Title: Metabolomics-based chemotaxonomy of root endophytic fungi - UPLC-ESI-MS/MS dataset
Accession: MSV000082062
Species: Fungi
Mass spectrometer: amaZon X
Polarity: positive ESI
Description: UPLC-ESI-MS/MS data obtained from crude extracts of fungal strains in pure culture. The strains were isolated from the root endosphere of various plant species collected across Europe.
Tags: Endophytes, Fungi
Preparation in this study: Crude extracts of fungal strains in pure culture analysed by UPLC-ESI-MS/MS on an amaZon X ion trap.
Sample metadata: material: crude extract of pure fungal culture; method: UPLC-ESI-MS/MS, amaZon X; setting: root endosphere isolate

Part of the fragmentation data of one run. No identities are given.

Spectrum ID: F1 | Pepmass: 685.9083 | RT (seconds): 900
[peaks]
195.9261 [9]
214.0217 [12]
249.0841 [20]
325.0226 [17]
515.2312 [37]
598.3971 [29]
635.3068 [39]
640.3021 [100]
680.3640 [9]
682.3738 [39]

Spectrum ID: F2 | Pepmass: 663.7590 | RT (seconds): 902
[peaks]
495.1675 [36]
496.1534 [19]
551.2533 [100]
551.7964 [2]
552.2042 [34]
607.2850 [95]
607.6902 [3]
608.2698 [26]
608.4597 [2]

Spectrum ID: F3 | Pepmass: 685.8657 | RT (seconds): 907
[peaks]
196.0843 [69]
384.9904 [59]
404.9890 [18]
513.0847 [22]
525.0837 [25]
585.3030 [23]
640.2717 [79]
667.4285 [100]
668.3973 [21]
669.3345 [19]

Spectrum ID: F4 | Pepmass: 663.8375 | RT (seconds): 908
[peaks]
495.1701 [34]
496.1575 [17]
551.2334 [96]
552.2133 [32]
607.3002 [100]
608.3097 [28]

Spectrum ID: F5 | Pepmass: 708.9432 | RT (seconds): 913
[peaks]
551.2432 [4]
552.2285 [3]
607.3690 [32]
608.3094 [19]
663.4259 [100]
663.8810 [3]
664.3712 [38]

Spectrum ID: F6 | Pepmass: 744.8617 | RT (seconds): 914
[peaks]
607.3317 [12]
608.3269 [10]
663.3758 [100]
663.8915 [3]
664.3626 [40]
664.7789 [4]
665.2919 [10]
665.5577 [4]
675.3250 [3]
685.3063 [2]

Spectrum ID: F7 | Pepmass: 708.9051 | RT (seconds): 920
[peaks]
551.2059 [4]
552.2428 [4]
607.3022 [34]
608.3158 [12]
608.6078 [3]
663.4177 [100]
664.3596 [39]

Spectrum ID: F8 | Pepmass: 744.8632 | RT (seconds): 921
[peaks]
601.7766 [5]
607.3645 [16]
609.2750 [4]
619.4598 [7]
663.3480 [100]
663.5011 [10]
664.2765 [31]
677.3354 [4]
686.3968 [8]
707.3038 [4]

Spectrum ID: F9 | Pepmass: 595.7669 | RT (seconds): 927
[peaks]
396.1470 [31]
449.3658 [42]
451.3343 [30]
471.1465 [20]
513.0220 [21]
547.3582 [100]
577.2062 [21]
578.2767 [23]
579.6837 [20]
593.1823 [20]

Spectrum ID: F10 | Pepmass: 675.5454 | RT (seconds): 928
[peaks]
287.0854 [56]
310.1154 [63]
335.9664 [100]
381.0711 [60]
474.4772 [72]
568.2737 [49]
577.3344 [61]
638.3414 [82]
656.2581 [61]
660.9905 [48]

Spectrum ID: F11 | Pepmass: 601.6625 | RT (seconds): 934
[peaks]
283.2095 [6]
348.9849 [100]
350.0497 [13]
371.0182 [8]
414.9682 [10]
459.2741 [6]
473.4283 [8]
475.1781 [7]
543.3235 [11]
545.3402 [7]

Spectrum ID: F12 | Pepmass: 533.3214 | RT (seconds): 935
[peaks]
194.8892 [36]
253.0598 [81]
283.0842 [39]
353.0841 [22]
387.0533 [100]
448.7959 [32]
452.1473 [23]
513.3657 [42]
515.0482 [72]
531.2717 [40]

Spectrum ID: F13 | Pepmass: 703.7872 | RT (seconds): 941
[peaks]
284.9915 [25]
388.9667 [95]
390.1130 [20]
418.9561 [33]
503.2289 [35]
532.3030 [21]
569.3127 [100]
581.2413 [22]
685.3710 [77]
701.4051 [45]

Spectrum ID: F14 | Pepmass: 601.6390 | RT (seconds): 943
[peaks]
221.7418 [25]
318.8033 [28]
320.0846 [29]
349.0072 [100]
372.0843 [24]
415.0841 [34]
507.4595 [29]
583.2717 [27]
590.7894 [27]
599.3035 [23]

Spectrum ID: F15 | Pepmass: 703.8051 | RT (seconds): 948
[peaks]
305.0840 [35]
388.8805 [100]
419.0182 [49]
577.2349 [36]
587.4277 [42]
594.2722 [60]
668.4905 [70]
684.6161 [35]
685.4887 [83]
701.4361 [81]

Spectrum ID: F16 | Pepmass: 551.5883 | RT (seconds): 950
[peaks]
188.9944 [26]
298.2324 [50]
312.0530 [44]
450.1159 [24]
468.0600 [29]
469.2128 [25]
489.3868 [57]
516.3032 [60]
530.7524 [21]
532.4912 [100]

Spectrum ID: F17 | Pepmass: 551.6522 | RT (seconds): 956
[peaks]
260.0217 [51]
283.2097 [19]
296.0220 [76]
298.1465 [100]
393.0844 [33]
396.2400 [28]
463.2090 [35]
465.0539 [47]
504.0843 [39]
507.2281 [78]

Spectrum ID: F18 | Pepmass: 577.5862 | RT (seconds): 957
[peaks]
241.0530 [30]
277.1103 [100]
277.9907 [27]
282.2091 [27]
447.0000 [34]
541.4347 [37]
559.2061 [97]
559.7819 [31]
560.2378 [64]
575.2834 [41]

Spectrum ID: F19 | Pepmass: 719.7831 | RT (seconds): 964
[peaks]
331.0530 [57]
343.1155 [42]
497.1684 [100]
587.3618 [44]
595.4282 [49]
673.5276 [43]
674.3059 [51]
675.6470 [40]
699.7405 [38]
700.4282 [57]

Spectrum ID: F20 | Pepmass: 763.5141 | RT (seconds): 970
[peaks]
374.8657 [6]
483.1783 [6]
561.2144 [7]
664.4521 [5]
681.1210 [10]
681.5212 [12]
681.8452 [11]
682.3646 [100]
683.4388 [27]
684.3461 [8]

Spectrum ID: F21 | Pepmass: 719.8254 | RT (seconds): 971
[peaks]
280.9610 [85]
281.1558 [100]
364.0531 [62]
498.1470 [63]
515.2092 [43]
588.4481 [45]
611.3060 [63]
672.0530 [77]
674.3391 [53]
689.5786 [63]

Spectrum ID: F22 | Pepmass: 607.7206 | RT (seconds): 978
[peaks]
494.9806 [43]
496.0170 [50]
517.3032 [26]
527.3987 [25]
551.2322 [80]
551.4066 [40]
587.2736 [37]
587.9109 [27]
605.3622 [100]
605.4836 [32]

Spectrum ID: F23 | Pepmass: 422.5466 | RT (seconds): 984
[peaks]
134.0356 [9]
148.1915 [10]
149.1158 [5]
322.0995 [18]
323.1069 [4]
336.0958 [100]
337.1399 [30]
350.0928 [9]
351.2865 [8]
364.0755 [11]

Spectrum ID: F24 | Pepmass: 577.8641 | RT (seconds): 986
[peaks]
277.2411 [23]
284.1373 [53]
321.0650 [32]
337.3345 [33]
404.9311 [34]
447.0850 [23]
506.0847 [32]
557.7106 [28]
559.1836 [22]
575.3018 [100]

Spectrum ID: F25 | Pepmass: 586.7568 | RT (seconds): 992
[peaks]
474.2017 [67]
475.1797 [28]
530.2391 [100]
531.2180 [21]

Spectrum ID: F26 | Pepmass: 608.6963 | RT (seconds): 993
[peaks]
227.0135 [100]
252.8345 [57]
254.9635 [51]
351.0147 [83]
467.0699 [43]
476.2092 [46]
551.3059 [89]
566.3970 [55]
589.9632 [43]
606.4140 [45]

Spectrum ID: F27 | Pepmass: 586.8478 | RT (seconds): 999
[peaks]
294.0842 [6]
316.9603 [4]
335.0507 [7]
371.9348 [6]
474.1535 [74]
475.1485 [27]
530.2626 [100]
531.2244 [37]
568.0579 [7]
584.7409 [5]

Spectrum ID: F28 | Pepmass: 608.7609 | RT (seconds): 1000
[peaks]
256.0533 [41]
268.7094 [21]
354.7649 [100]
436.8651 [23]
449.0229 [27]
495.0714 [38]
561.4905 [27]
588.2405 [25]
591.1593 [54]
606.2089 [25]

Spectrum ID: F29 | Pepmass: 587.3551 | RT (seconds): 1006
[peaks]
281.0955 [8]
347.1154 [8]
393.9279 [8]
474.1411 [54]
475.1699 [16]
497.2404 [8]
503.3656 [10]
530.2039 [100]
531.2388 [38]
568.9803 [20]

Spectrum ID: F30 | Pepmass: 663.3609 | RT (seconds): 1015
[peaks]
269.1660 [22]
336.0336 [23]
495.1767 [24]
495.9450 [17]
549.1757 [44]
551.2657 [100]
552.2033 [19]
607.2384 [82]
608.3344 [26]
643.5782 [15]
